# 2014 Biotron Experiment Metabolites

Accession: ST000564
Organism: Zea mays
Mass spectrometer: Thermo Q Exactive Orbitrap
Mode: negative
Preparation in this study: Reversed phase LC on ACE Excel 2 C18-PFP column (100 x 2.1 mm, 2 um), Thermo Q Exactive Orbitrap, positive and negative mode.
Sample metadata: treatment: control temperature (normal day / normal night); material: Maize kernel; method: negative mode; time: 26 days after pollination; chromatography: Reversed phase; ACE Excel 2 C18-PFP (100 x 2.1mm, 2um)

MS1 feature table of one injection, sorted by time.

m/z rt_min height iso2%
351.1291 8.19 7.0e4 -
549.1817 8.19 4.4e4 -
132.8678 8.20 3.8e5 -
356.0987 8.20 1.4e5 -
399.1040 8.20 4.3e4 -
82.9713 8.20 3.3e4 -
372.0848 8.20 3.0e5 30
174.0558 8.20 1.7e5 -
518.0886 8.21 7.5e4 -
434.0858 8.21 7.0e4 -
203.0925 8.21 3.9e4 -
113.0177 8.22 4.7e4 -
300.9319 8.22 3.3e4 -
234.9117 8.23 3.9e4 -
355.1036 8.24 3.4e5 -
519.1717 8.24 5.9e4 -
278.0669 8.25 8.5e4 -
423.0900 8.25 5.4e4 -
112.9540 8.25 4.8e4 -
246.9364 8.25 3.9e4 -
469.0952 8.25 3.3e4 -
165.0192 8.26 2.2e5 -
75.0080 8.26 1.2e5 -
226.9661 8.27 7.8e4 -
547.1667 8.27 6.9e4 -
453.1006 8.28 3.2e5 6
375.1264 8.28 1.4e5 -
499.1075 8.28 1.1e5 -
421.0901 8.28 6.3e4 -
521.0887 8.28 5.9e4 -
418.0983 8.29 1.7e5 -
440.0803 8.29 1.0e5 -
443.1144 8.29 4.4e4 -
112.9538 8.29 4.2e4 -
372.0943 8.30 1.3e5 -
566.1279 8.30 4.8e4 -
718.1187 8.30 5.3e4 -
533.0932 8.31 1.8e5 -
504.1267 8.31 1.7e5 -
489.1030 8.31 1.0e5 -
